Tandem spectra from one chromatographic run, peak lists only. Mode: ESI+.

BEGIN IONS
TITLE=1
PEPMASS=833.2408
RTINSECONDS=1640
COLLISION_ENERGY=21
833.241 999
355.069 344
356.071 154
299.062 130
158.964 114
221.085 95
281.051 86
332.735 68
560.868 65
266.910 57
469.156 54
188.826 54
END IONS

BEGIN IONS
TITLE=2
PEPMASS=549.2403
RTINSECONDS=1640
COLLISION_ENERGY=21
413.266 999
260.954 374
482.306 349
154.154 338
END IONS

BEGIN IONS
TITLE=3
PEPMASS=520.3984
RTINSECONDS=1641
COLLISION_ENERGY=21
234.913 999
265.149 976
347.679 911
271.249 859
215.889 835
121.906 789
506.709 784
END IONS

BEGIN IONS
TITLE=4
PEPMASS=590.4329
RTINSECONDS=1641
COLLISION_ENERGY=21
102.128 999
196.221 200
590.437 192
132.165 188
413.661 186
108.942 182
END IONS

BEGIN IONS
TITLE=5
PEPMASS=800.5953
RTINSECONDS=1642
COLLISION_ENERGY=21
413.265 999
609.486 596
342.294 593
395.815 590
252.737 576
652.498 553
186.102 533
102.984 499
346.687 490
441.830 473
488.446 470
203.018 470
186.113 469
245.216 463
88.886 434
228.990 415
END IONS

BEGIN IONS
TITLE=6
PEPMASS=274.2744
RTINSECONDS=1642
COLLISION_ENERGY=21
274.274 999
211.842 60
83.940 56
74.918 56
END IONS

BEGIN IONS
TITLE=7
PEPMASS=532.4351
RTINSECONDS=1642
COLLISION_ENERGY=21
142.122 999
413.267 291
286.943 154
93.035 126
412.227 124
70.957 124
310.933 122
141.873 122
179.930 118
458.277 114
END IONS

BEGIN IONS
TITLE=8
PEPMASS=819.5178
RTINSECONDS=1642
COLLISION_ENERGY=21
413.267 999
158.964 407
414.271 389
525.694 253
443.511 252
134.148 242
372.955 238
86.981 237
276.942 233
85.998 233
END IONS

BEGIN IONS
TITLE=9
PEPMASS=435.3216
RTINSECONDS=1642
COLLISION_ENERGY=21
435.323 999
218.904 582
384.759 554
431.804 542
140.973 522
254.160 477
272.813 465
190.159 439
END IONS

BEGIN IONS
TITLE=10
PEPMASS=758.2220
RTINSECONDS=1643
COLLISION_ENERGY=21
758.222 999
299.062 296
415.036 161
281.051 147
429.089 144
359.028 135
355.070 127
184.073 122
503.107 107
149.045 91
221.085 84
341.018 79
239.095 46
167.056 39
225.042 38
285.011 34
229.060 30
128.143 27
END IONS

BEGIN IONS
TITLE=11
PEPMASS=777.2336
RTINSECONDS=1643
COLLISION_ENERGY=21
777.230 999
355.070 565
742.194 341
283.794 336
681.515 308
200.113 290
359.030 288
609.722 285
293.995 258
279.238 257
371.100 251
431.284 251
552.810 245
349.169 233
234.997 232
END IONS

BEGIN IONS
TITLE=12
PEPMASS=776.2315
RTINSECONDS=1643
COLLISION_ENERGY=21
203.085 999
355.070 569
776.231 521
429.089 211
371.101 209
413.268 205
466.909 204
286.012 169
242.988 162
300.772 161
258.893 155
353.962 152
185.226 149
END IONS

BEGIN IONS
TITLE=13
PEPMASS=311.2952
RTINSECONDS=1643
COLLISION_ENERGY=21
311.294 999
208.189 42
207.186 25
76.915 21
55.044 21
137.108 19
END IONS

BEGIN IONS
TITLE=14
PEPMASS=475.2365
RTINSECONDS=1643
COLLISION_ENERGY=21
475.237 999
335.116 830
317.107 460
213.081 319
353.128 318
312.697 303
363.173 296
89.099 277
225.282 271
442.896 254
235.069 248
413.430 242
END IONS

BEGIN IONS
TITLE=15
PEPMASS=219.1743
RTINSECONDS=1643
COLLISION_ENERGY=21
219.174 999
206.060 25
63.076 24
87.041 22
175.136 21
62.078 21
53.012 20
END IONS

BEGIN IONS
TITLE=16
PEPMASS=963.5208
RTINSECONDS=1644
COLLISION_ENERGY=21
874.916 999
706.180 945
857.433 885
254.857 873
272.976 831
END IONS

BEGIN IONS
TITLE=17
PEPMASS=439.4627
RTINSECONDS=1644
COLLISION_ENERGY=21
66.941 999
210.857 871
344.418 857
208.028 856
253.115 842
342.692 803
119.086 765
130.063 722
END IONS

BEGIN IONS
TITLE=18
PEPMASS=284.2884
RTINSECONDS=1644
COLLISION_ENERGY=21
88.076 999
END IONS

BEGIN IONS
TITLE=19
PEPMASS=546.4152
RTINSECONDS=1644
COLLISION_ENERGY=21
156.139 999
464.891 205
163.879 158
58.994 156
END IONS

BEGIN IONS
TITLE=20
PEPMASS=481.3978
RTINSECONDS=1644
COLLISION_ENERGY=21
88.112 999
89.116 484
413.266 407
215.753 319
294.836 281
144.013 259
END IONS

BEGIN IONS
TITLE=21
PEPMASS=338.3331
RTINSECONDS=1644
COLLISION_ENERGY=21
256.263 999
END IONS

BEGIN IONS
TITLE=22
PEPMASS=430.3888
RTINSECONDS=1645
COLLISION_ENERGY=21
158.964 999
60.081 919
430.388 249
64.977 161
311.294 159
98.984 126
360.029 95
116.103 81
289.361 70
END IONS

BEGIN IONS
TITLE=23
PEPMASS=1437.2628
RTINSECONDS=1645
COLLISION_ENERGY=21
381.907 999
1003.646 964
850.318 910
1139.243 863
274.881 854
614.087 829
751.628 829
END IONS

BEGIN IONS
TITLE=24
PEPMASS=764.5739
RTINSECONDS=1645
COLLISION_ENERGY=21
102.128 999
764.576 417
413.267 185
549.695 81
748.370 75
113.961 73
509.722 72
165.009 71
725.598 68
222.088 65
658.931 64
END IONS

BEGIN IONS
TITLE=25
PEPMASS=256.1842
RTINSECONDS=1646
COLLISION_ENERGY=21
256.184 999
194.009 68
88.076 11
END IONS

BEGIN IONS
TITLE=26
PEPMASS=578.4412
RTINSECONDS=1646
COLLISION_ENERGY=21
158.964 999
509.284 956
143.923 885
355.069 862
69.967 852
326.699 851
288.967 842
503.895 795
570.565 781
107.966 750
248.730 719
389.467 719
END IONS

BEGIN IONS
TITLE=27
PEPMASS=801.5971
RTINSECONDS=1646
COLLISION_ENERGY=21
413.267 999
411.249 434
396.311 243
222.928 230
566.554 229
107.007 225
139.886 221
END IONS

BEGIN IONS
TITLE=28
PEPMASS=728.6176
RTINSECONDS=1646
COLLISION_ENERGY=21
574.246 999
277.162 951
510.058 916
368.871 914
329.021 866
416.078 840
294.957 780
END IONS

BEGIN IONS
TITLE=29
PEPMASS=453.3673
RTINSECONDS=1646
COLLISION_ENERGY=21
60.081 999
61.084 360
408.789 198
176.017 179
104.981 173
50.046 161
68.997 159
237.883 149
END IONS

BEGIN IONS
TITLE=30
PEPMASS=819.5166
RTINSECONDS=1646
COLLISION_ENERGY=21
413.266 999
414.270 281
430.913 226
228.921 202
121.059 202
431.241 194
213.924 194
607.032 188
148.001 187
212.259 174
END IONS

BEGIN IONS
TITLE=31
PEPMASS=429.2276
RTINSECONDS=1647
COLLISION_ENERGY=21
359.030 999
181.210 532
322.717 479
90.913 478
121.081 472
66.904 467
END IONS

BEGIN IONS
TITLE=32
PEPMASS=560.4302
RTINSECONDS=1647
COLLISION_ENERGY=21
170.154 999
158.964 636
413.265 290
424.894 288
315.935 288
112.037 283
560.426 246
485.898 244
479.370 243
320.294 239
534.021 234
361.996 228
316.258 225
279.920 223
252.098 221
END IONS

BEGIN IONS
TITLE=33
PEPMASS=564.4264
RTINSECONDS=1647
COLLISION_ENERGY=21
89.876 999
106.030 923
END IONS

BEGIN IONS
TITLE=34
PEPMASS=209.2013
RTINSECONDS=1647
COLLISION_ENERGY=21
209.201 999
149.023 298
167.034 47
191.070 9
150.027 9
END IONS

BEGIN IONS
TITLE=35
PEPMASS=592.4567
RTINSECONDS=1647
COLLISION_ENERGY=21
521.442 999
200.257 980
100.925 881
384.758 856
75.932 692
END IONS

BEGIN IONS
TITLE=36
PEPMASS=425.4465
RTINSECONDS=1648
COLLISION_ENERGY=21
158.964 999
369.278 259
410.015 159
235.969 132
281.751 131
202.921 131
258.202 130
72.935 125
254.777 124
268.284 120
END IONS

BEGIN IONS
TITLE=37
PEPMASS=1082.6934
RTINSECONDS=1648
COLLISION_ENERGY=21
1082.693 999
563.227 426
731.415 359
675.352 331
619.292 206
729.288 148
203.086 140
787.478 108
785.357 60
219.174 58
843.544 49
415.175 32
532.147 30
381.896 26
841.414 25
489.468 23
327.812 22
END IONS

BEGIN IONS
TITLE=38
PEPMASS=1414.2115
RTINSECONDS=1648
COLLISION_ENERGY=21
203.086 999
245.790 189
365.197 182
880.391 175
233.044 171
612.099 170
637.638 169
244.200 162
423.037 154
END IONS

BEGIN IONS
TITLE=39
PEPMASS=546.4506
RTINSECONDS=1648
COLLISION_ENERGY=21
156.138 999
359.660 271
314.281 243
391.141 223
156.174 215
337.209 210
71.028 205
80.017 200
334.282 197
64.905 197
135.074 193
205.854 192
END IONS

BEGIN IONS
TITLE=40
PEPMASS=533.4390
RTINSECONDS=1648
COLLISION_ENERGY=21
413.266 999
142.123 379
143.126 243
415.157 140
258.716 131
399.898 128
END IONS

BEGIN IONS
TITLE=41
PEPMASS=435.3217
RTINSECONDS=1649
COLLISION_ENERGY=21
392.287 999
149.024 793
169.948 734
175.115 727
191.042 721
306.919 661
75.987 648
196.111 586
357.831 574
END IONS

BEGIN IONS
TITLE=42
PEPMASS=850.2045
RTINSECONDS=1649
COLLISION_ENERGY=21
624.995 999
523.330 902
130.126 875
135.162 856
209.095 837
306.049 832
416.015 832
463.174 813
252.035 798
377.706 757
END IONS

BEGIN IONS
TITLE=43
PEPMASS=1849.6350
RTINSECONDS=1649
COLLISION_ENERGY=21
953.518 999
895.510 928
661.463 878
607.618 872
707.003 863
739.984 858
151.609 845
229.111 822
180.079 779
472.449 767
END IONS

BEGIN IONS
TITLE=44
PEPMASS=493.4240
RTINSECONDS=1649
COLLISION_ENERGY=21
102.128 999
103.131 217
85.101 38
END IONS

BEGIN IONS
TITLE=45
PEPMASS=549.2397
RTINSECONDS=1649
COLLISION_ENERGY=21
413.265 999
549.237 404
202.090 299
422.236 220
340.241 187
107.945 173
END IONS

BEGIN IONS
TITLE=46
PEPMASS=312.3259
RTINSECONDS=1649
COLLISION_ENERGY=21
312.326 999
203.822 12
END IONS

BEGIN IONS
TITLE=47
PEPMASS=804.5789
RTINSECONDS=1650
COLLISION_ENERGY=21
413.266 999
414.269 982
301.141 46
415.273 23
302.144 21
END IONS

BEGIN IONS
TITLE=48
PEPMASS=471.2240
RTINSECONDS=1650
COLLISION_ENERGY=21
413.266 999
80.948 775
471.227 221
253.198 151
212.048 147
362.684 130
59.943 123
220.178 122
387.963 120
166.797 120
74.996 117
END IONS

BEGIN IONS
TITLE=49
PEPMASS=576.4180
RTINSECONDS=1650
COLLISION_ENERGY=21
88.112 999
576.418 234
411.894 42
280.302 42
435.813 40
352.072 40
329.235 38
68.911 38
340.769 38
358.932 36
210.039 36
240.817 32
END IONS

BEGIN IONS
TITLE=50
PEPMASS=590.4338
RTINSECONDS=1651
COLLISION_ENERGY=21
102.128 999
590.431 313
155.057 60
496.825 57
246.767 54
88.966 54
77.914 54
113.895 53
68.924 52
END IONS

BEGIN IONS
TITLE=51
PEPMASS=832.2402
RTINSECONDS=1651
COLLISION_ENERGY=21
832.240 999
355.070 589
203.085 313
413.266 195
299.062 132
441.298 127
359.030 126
221.084 120
239.095 108
415.037 105
281.052 102
429.089 101
528.662 83
414.271 75
444.929 72
715.478 72
391.051 69
341.018 67
END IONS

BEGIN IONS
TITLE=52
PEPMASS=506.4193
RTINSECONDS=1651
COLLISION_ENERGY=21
116.107 999
102.128 655
116.144 403
442.711 299
199.829 257
END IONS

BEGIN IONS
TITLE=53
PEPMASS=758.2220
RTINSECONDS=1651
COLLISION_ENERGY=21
758.221 999
299.061 277
281.051 149
415.036 144
429.089 142
359.028 118
355.070 116
503.106 86
184.073 76
341.019 74
149.045 70
221.084 64
239.095 49
304.175 30
225.043 27
344.978 27
283.280 24
189.023 23
END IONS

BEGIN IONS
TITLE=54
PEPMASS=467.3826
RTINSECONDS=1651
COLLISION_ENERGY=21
74.096 999
203.086 860
75.100 370
143.940 198
103.022 196
437.681 194
260.184 183
END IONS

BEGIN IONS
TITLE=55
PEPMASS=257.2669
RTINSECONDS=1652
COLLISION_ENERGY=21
257.267 999
195.012 16
196.005 15
162.022 11
85.888 11
194.870 10
109.009 10
132.957 9
62.084 9
END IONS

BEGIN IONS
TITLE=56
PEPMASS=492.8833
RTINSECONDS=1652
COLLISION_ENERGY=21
102.128 999
85.101 50
103.131 29
END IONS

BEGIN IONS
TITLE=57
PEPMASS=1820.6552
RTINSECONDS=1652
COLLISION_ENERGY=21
1469.124 999
1435.449 846
923.314 795
392.628 792
1430.731 783
1482.374 716
398.014 704
168.108 703
657.825 693
349.675 642
249.939 623
END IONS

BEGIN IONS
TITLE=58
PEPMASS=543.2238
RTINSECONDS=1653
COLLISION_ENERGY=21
413.266 999
543.223 879
335.117 313
134.863 146
216.248 139
176.869 139
77.903 136
251.805 127
170.091 121
78.903 115
END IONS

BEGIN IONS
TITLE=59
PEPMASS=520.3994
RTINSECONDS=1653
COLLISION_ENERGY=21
102.128 999
437.517 903
130.047 858
70.092 847
503.311 843
55.961 832
END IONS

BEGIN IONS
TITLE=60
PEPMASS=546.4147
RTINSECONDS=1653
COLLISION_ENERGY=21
203.085 999
156.138 910
319.164 181
93.961 166
200.103 161
END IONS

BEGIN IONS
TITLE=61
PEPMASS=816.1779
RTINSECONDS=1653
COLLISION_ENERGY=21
414.270 999
413.265 553
101.921 442
374.976 398
END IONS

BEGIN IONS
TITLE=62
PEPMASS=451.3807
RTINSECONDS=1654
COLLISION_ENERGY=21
60.081 999
61.084 118
392.288 55
149.023 27
END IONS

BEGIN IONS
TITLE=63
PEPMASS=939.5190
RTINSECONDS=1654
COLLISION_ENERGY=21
413.266 999
870.234 401
432.237 365
426.982 362
131.046 362
745.300 347
324.746 322
492.170 321
END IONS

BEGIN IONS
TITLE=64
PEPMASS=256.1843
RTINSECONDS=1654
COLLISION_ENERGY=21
256.184 999
194.009 69
88.076 11
END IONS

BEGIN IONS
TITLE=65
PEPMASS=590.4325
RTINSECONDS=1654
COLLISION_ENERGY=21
102.128 999
103.131 156
158.052 52
171.862 52
371.255 51
152.943 48
120.013 45
END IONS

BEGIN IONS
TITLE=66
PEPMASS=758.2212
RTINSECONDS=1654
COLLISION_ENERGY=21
299.062 999
184.074 817
281.051 598
300.062 478
430.089 455
355.070 365
359.028 352
356.070 348
416.038 345
221.084 343
429.090 333
504.107 332
149.045 318
415.036 262
360.028 244
167.055 229
342.020 229
503.108 194
END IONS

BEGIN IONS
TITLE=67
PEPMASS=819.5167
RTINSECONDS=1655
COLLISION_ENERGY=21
429.240 999
99.057 408
239.107 357
571.302 349
559.381 345
END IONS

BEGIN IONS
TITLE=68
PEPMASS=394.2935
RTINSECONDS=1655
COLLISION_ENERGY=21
394.298 999
150.027 456
151.028 293
149.023 270
71.086 215
152.031 184
209.117 151
127.833 151
END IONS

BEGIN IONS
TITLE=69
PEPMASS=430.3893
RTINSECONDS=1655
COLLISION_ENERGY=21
158.964 999
60.081 497
203.085 280
64.977 164
430.389 160
311.294 85
360.029 77
387.377 66
297.172 62
224.990 62
326.231 61
END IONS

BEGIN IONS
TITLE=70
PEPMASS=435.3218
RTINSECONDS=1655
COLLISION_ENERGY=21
252.372 999
96.406 912
70.271 861
93.054 838
51.718 832
53.743 807
103.895 804
211.706 780
206.647 779
56.800 765
200.624 762
54.422 753
53.062 736
END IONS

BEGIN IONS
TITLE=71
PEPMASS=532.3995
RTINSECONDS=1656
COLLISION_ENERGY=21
142.123 999
413.267 386
478.739 224
135.976 193
358.409 192
82.004 186
258.798 178
END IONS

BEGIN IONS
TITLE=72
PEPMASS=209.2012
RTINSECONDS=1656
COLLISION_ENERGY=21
209.201 999
149.023 100
167.034 18
END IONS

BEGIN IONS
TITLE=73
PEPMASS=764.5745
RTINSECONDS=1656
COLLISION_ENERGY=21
102.128 999
764.575 342
158.964 107
125.995 60
96.897 53
324.969 51
END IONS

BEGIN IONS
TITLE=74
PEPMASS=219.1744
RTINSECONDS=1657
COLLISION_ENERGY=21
219.174 999
114.961 23
84.017 22
122.078 20
63.078 20
187.827 19
END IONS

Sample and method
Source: Homo sapiens; human cytomegalovirus
Instrument: Thermo Orbitrap Exploris 240
This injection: time: 72 hours post infection; treatment: HCMV infection with phosphonoacetic acid; dose: 100 ug/mL; material: cultured primary fibroblast cells; strain: primary human foreskin fibroblasts (HFF); method: positive mode, reversed phase C18
Project: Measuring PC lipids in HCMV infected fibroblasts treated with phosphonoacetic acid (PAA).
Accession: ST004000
